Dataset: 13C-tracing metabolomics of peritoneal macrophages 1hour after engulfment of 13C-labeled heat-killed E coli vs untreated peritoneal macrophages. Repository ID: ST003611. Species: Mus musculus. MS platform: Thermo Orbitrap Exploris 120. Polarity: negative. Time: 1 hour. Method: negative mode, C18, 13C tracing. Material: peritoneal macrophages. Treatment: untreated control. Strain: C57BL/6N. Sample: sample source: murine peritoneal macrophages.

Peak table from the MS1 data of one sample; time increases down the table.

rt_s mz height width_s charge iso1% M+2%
109 276.058 1.5e5 5 - - -
109 411.179 1.4e5 2 - - -
109 231.160 1.3e5 1 - - -
109 362.154 1.0e5 2 - - -
109 429.177 5.3e5 2 1 31 -
109 596.220 3.8e5 2 - - -
109 353.161 2.7e5 7 - - -
109 321.081 2.7e5 4 - - -
109 73.029 2.2e5 14 - - -
109 436.183 1.9e5 7 - - -
109 555.206 1.8e5 1 - - -
109 113.024 1.6e5 8 - - -
109 161.046 1.5e5 9 - - -
109 281.122 1.4e5 4 - - -
109 407.192 1.4e5 2 - - -
109 494.224 1.4e5 5 - - -
109 522.219 1.4e5 4 - - -
109 449.203 1.2e5 3 - - -
109 452.214 1.2e5 2 - - -
109 460.227 1.2e5 2 - - -
109 615.227 1.1e5 1 - - -
109 249.113 9.7e4 1 - - -
110 363.202 6.6e5 4 - - -
110 412.967 5.7e5 1 - - -
110 269.140 5.0e5 7 - - -
110 247.155 5.0e5 2 - - -
110 355.140 3.4e5 8 - - -
110 368.977 3.4e5 1 - - -
110 475.219 2.5e5 9 - - -
110 473.203 2.2e5 9 - - -
110 339.164 1.9e5 2 - - -
110 331.213 1.8e5 3 - - -
110 127.076 1.4e5 6 - - -
110 445.172 1.2e5 6 - - -
110 496.240 1.1e5 3 - - -
110 129.092 8.0e5 6 - - -
110 225.113 6.1e5 11 - - -
110 171.066 3.1e5 7 - - -
110 146.025 3.0e5 4 - - -
110 327.164 2.9e5 2 - - -
110 503.286 2.6e5 3 - - -
110 111.045 2.2e5 12 - - -
110 160.936 2.0e5 18 - - -
110 286.138 1.7e5 8 - - -
110 379.197 1.3e5 5 - - -
110 135.045 1.3e5 3 - - -
110 342.164 1.3e5 3 - - -
110 268.127 1.2e5 2 - - -
110 452.177 1.2e5 3 - - -
110 380.193 1.0e5 1 - - -
110 181.123 9.6e4 2 - - -
110 515.213 9.3e4 2 - - -
110 433.244 4.4e5 3 - - -
110 189.150 2.5e5 2 - - -
110 151.076 2.4e5 5 - - -
110 446.212 1.4e5 4 - - -
110 465.190 1.0e5 3 - - -
110 421.164 9.9e4 2 - - -
111 297.135 8.3e5 6 1 18 -
111 299.113 6.2e5 7 - - -
111 359.066 4.7e5 8 - - -
111 369.156 4.0e5 8 - - -
111 385.151 3.0e5 8 - - -
111 225.077 2.9e5 6 - - -
111 209.118 2.5e5 3 - - -
111 195.066 2.4e5 5 - - -
111 559.276 1.9e5 12 - - -
111 155.002 1.6e5 15 - - -
111 265.108 1.4e5 6 - - -
111 409.163 1.3e5 5 - - -
111 364.206 1.3e5 2 - - -
111 566.282 1.1e5 2 - - -
111 201.906 1.1e5 2 - - -
111 471.187 1.0e5 3 - - -
111 490.193 9.4e4 3 - - -
111 375.239 6.3e5 2 1 19 -
111 320.190 6.0e5 2 - - -
111 399.166 3.9e5 9 - - -
111 235.098 3.6e5 2 - - -
111 489.234 2.7e5 10 - - -
111 405.177 2.5e5 7 - - -
111 182.989 2.3e5 5 - - -
111 293.143 2.2e5 1 - - -
111 341.124 2.0e5 8 - - -
111 371.135 2.0e5 6 - - -
111 448.182 1.9e5 7 - - -
111 583.381 1.9e5 8 - - -
111 568.362 1.7e5 5 - - -
111 345.050 1.4e5 8 - - -
111 349.142 1.4e5 2 - - -
111 418.172 1.3e5 2 - - -
111 327.145 7.9e5 6 - - -
111 417.177 5.8e5 6 - - -
111 492.209 2.3e5 5 - - -
111 434.167 2.1e5 6 - - -
111 245.176 2.1e5 6 - - -
111 491.286 1.8e5 3 - - -
111 513.234 1.1e5 4 - - -
111 165.041 7.6e5 2 - - -
111 295.137 4.5e5 2 - - -
111 339.145 4.1e5 8 - - -
111 419.192 3.8e5 8 - - -
111 325.129 2.9e5 8 - - -
111 341.179 2.7e5 4 - - -
111 225.062 1.8e5 1 - - -
111 193.087 1.8e5 10 - - -
111 156.991 1.6e5 10 - - -
111 506.224 1.5e5 4 - - -
111 401.145 1.3e5 7 - - -
111 338.060 1.2e5 2 - - -
111 517.229 1.2e5 4 - - -
112 371.208 8.1e5 3 1 24 -
112 341.161 5.8e5 9 - - -
112 309.134 2.0e5 9 - - -
112 374.154 1.9e5 3 - - -
112 407.148 1.7e5 3 - - -
112 421.244 1.4e5 4 - - -
112 435.224 1.3e5 6 - - -
112 419.151 1.3e5 3 - - -
112 363.122 1.3e5 2 - - -
112 407.184 1.2e5 1 - - -
112 169.087 7.2e5 8 - - -
112 222.121 7.2e5 10 - - -
112 361.150 5.6e5 11 - - -
112 255.124 4.9e5 12 - - -
112 311.150 4.5e5 8 - - -
112 253.093 3.1e5 7 - - -
112 183.066 2.1e5 11 - - -
112 503.250 2.1e5 13 - - -
112 489.271 2.0e5 11 - - -
112 187.061 1.6e5 8 - - -
112 324.179 1.5e5 1 - - -
112 476.214 1.3e5 3 - - -
112 285.207 3.8e5 2 - - -
112 573.292 2.8e5 2 - - -
112 534.984 2.7e5 1 - - -
112 117.056 2.0e5 10 - - -
112 223.098 1.9e5 11 - - -
112 223.028 1.7e5 2 - - -
112 477.234 1.6e5 9 - - -
112 329.233 1.5e5 2 - - -
112 390.141 1.4e5 3 - - -
112 492.245 1.3e5 1 - - -
112 547.240 1.3e5 1 - - -
112 303.218 1.2e5 1 - - -
112 83.050 9.7e4 2 - - -
112 429.249 4.3e5 4 - - -
112 487.255 4.1e5 8 - - -
112 256.192 2.2e5 1 - - -
112 142.020 1.7e5 11 - - -
112 328.148 1.7e5 5 - - -
112 68.807 1.5e5 1 - - -
112 455.193 1.2e5 2 - - -
113 283.104 3.5e5 6 - - -
113 247.192 3.3e5 2 - - -
113 144.045 3.0e5 2 - - -
113 682.257 2.7e5 1 - - -
113 313.115 2.6e5 8 - - -
113 487.219 2.4e5 12 - - -
113 515.214 2.0e5 2 - - -
113 240.096 1.8e5 2 - - -
113 433.281 1.8e5 2 - - -
113 125.097 1.5e5 4 - - -
113 719.186 1.4e5 1 - - -
113 582.378 6.0e5 8 - - -
113 303.181 4.5e5 8 - - -
113 281.103 2.8e5 8 - - -
113 263.129 2.6e5 2 - - -
113 383.171 2.4e5 7 - - -
113 361.223 2.1e5 8 - - -
113 649.329 2.0e5 1 - - -
113 459.187 1.9e5 8 - - -
113 358.195 1.9e5 11 - - -
113 284.122 1.6e5 7 - - -
113 505.265 1.3e5 6 - - -
113 403.197 7.4e5 15 - - -
113 266.148 5.2e5 1 - - -
113 595.314 4.2e5 1 - - -
113 585.291 4.1e5 1 - - -
113 475.255 3.8e5 11 - - -
113 365.140 3.8e5 2 - - -
113 347.151 3.1e5 1 - - -
113 457.208 3.0e5 11 - - -
113 66.287 2.3e5 1 - - -
113 350.125 2.2e5 1 - - -
113 382.131 2.2e5 1 - - -
113 430.216 2.0e5 7 - - -
113 363.239 1.9e5 2 - - -
113 673.420 1.5e5 1 - - -
113 344.180 1.5e5 4 - - -
113 261.985 1.5e5 4 - - -
113 355.195 1.3e5 2 - - -
114 365.073 7.5e5 2 - - -
114 229.108 7.4e5 2 - - -
114 216.854 5.3e5 4 - - -
114 443.229 4.4e5 13 - - -
114 563.308 3.8e5 1 - - -
114 485.239 2.8e5 11 - - -
114 333.135 2.6e5 2 - - -
114 531.304 2.2e5 1 - - -
